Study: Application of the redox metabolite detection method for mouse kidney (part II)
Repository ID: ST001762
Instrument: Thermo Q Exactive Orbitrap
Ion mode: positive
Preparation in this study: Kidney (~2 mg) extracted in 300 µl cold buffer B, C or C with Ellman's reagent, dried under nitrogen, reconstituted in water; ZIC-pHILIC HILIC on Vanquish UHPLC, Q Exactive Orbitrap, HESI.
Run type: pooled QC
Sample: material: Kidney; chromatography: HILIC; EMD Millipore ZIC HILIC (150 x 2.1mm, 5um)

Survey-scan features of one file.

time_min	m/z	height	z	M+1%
10.00	428.037	3.2e6	1	12
10.00	218.150	6.4e5	-	-
10.00	450.019	4.2e5	-	-
10.04	178.071	5.4e5	-	-
10.07	335.064	4.2e5	1	13
10.11	325.043	1.7e6	1	10
10.11	300.084	6.0e5	-	-
10.11	245.113	4.5e5	-	-
10.15	276.119	1.0e7	1	11
10.15	205.082	6.5e6	1	8
10.15	608.090	1.4e6	1	21
10.15	298.053	1.2e6	-	-
10.15	298.101	4.9e5	1	12
10.15	630.072	4.8e5	1	23
10.18	489.115	3.8e6	1	15
10.18	166.071	1.6e6	1	6
10.18	272.160	6.2e5	1	14
10.18	204.087	5.6e5	-	-
10.22	273.119	7.2e5	1	9
10.22	176.067	5.7e5	-	-
10.22	319.125	4.8e5	-	-
10.26	341.107	5.3e5	-	-
10.29	462.130	1.3e6	1	18
10.29	244.093	4.8e5	-	-
10.29	255.064	4.6e5	-	-
10.29	255.009	4.6e5	-	-
10.33	258.110	7.3e7	1	9
10.33	132.077	2.2e7	-	-
10.33	148.060	7.4e6	-	-
10.33	147.076	4.8e6	-	-
10.33	118.086	3.2e6	-	-
10.33	126.022	3.1e6	-	-
10.33	118.061	2.2e6	-	-
10.33	130.050	2.1e6	-	-
10.33	144.982	1.4e6	-	-
10.33	261.144	1.1e6	-	-
10.33	162.076	1.1e6	-	-
10.33	137.046	1.0e6	-	-
10.33	134.045	8.9e5	-	-
10.33	97.991	6.9e5	-	-
10.33	146.980	6.9e5	-	-
10.33	116.071	5.2e5	-	-
10.33	285.156	5.0e5	1	11
10.33	170.093	4.6e5	-	-
10.33	123.040	4.5e5	-	-
10.33	231.098	4.1e5	-	-
10.36	263.013	4.8e5	-	-
10.40	349.054	3.6e6	1	11
10.40	241.031	1.4e6	1	6
10.40	371.037	9.9e5	1	14
10.44	234.108	1.3e6	1	9
10.51	289.151	5.5e5	1	10
10.51	284.122	4.7e5	-	-
10.51	185.990	4.3e5	-	-
10.55	232.140	6.0e5	1	7
10.58	142.026	4.7e6	1	2
10.58	262.140	3.8e6	1	10
10.58	164.008	1.6e6	1	2
10.58	283.045	1.1e6	1	5
10.58	273.119	8.9e5	1	11
10.58	305.027	8.7e5	-	-
10.58	246.108	5.8e5	1	10
10.65	314.075	8.0e5	1	8
10.65	335.135	5.5e5	-	-
10.69	338.076	7.1e5	1	8
10.73	142.948	5.7e5	-	-
10.80	290.135	3.7e6	1	12
10.80	276.155	5.8e5	1	11
10.84	219.134	1.7e6	1	9
10.84	247.140	9.7e5	1	11
10.87	203.053	3.4e6	1	7
10.87	383.116	2.1e6	1	14
10.87	231.011	1.6e6	1	6
10.87	305.145	1.1e6	1	10
10.87	447.068	1.0e6	1	11
10.87	319.198	5.4e5	1	14
10.87	198.097	4.9e5	-	-
10.87	257.090	4.1e5	-	-
10.91	389.132	1.2e6	1	15
10.94	258.110	4.6e6	1	8
10.94	132.077	1.1e6	-	-
10.94	252.993	6.5e5	1	7
10.94	289.187	6.5e5	1	13
10.94	275.160	6.1e5	1	11
10.94	285.121	4.7e5	1	10
10.98	104.107	4.2e6	-	-
10.98	405.010	9.0e5	1	10
10.98	291.155	9.0e5	1	12
10.98	584.090	5.3e5	1	18
11.02	319.161	1.3e6	1	13
11.02	276.119	4.9e5	1	11
11.05	484.117	7.0e5	1	19
11.16	358.113	4.9e6	1	15
11.16	364.065	4.9e6	1	11
11.16	380.095	2.6e6	1	15
11.16	386.047	1.0e6	1	13
11.16	291.130	8.5e5	1	13
11.16	396.069	7.2e5	1	19
11.25	744.083	1.6e6	1	19
11.27	104.107	4.9e7	-	-
11.34	277.103	6.6e6	1	12
11.34	427.095	4.5e6	1	14
11.34	449.077	1.2e6	1	17
11.34	123.055	1.1e6	1	7
11.34	205.118	7.2e5	-	-
11.34	309.165	4.5e5	-	-
11.38	104.107	5.9e7	1	0
11.38	105.110	3.6e6	1	4
11.38	299.085	6.8e5	1	15
11.42	104.111	4.3e5	-	-
11.45	243.074	4.4e6	1	6
11.45	265.056	1.3e6	1	6
11.52	311.102	8.3e5	1	8
11.60	258.110	6.1e6	1	8
11.60	132.077	1.9e6	-	-
11.60	147.076	4.3e5	-	-
11.60	162.076	4.2e5	-	-
11.78	175.144	6.6e5	1	10
11.82	613.160	1.2e6	1	29
11.92	142.939	4.2e5	-	-
12.00	203.150	1.2e6	1	8
12.03	258.110	3.6e6	1	9
12.03	132.077	7.5e5	-	-
12.18	243.965	1.1e6	1	8
12.36	258.110	1.1e7	-	-
12.36	132.077	2.5e6	-	-
12.36	162.076	7.3e5	-	-
12.36	184.073	6.4e5	-	-
12.36	147.076	4.6e5	-	-
12.36	148.060	4.0e5	-	-
12.54	298.187	5.4e5	1	15
12.61	258.110	1.6e6	-	-
12.80	189.160	4.1e6	1	10
12.80	405.010	8.7e5	1	9
12.80	598.069	8.1e5	1	16
12.80	603.025	5.8e5	1	16
12.83	132.077	4.2e5	-	-
12.87	116.071	4.8e5	-	-
13.01	258.110	6.1e5	-	-
13.45	161.129	8.4e5	1	8
14.15	147.113	3.9e6	1	6
14.15	130.086	1.3e6	1	6
14.27	246.181	1.6e6	1	12
14.59	175.119	1.3e7	-	-
14.79	175.119	2.0e7	1	7
14.82	185.127	1.6e6	-	-
16.19	144.982	4.5e5	-	-
19.24	202.922	4.4e5	-	-
19.66	318.900	1.0e6	-	-
19.66	402.882	6.2e5	-	-
19.66	296.918	5.6e5	-	-
19.68	128.953	9.8e6	-	-
19.76	168.946	2.1e6	-	-
19.76	446.846	1.6e6	-	-
19.76	552.811	8.3e5	1	7
19.76	636.795	4.2e5	-	-
19.78	234.918	4.0e6	1	3
19.78	274.910	3.2e6	-	-
19.78	340.882	2.1e6	1	4
19.78	380.874	1.6e6	-	-
19.78	424.864	7.9e5	-	-
19.78	486.839	7.5e5	1	12
20.06	356.856	4.7e5	-	-
20.08	290.884	7.0e5	-	-
20.11	250.891	1.1e6	-	-
20.13	160.901	1.3e6	-	-
20.13	184.920	6.9e5	-	-
20.16	144.927	2.7e6	1	2
20.18	306.858	4.8e5	-	-
20.21	266.865	8.4e5	-	-
20.26	322.832	4.1e5	-	-
20.33	160.901	2.9e6	-	-
20.43	160.901	2.9e6	-	-
20.48	216.868	7.0e5	-	-
20.58	176.875	3.8e6	1	2
20.61	314.787	4.9e5	-	-
20.63	298.813	9.7e5	1	3
20.66	176.875	4.0e6	1	2
20.68	94.930	8.6e5	-	-
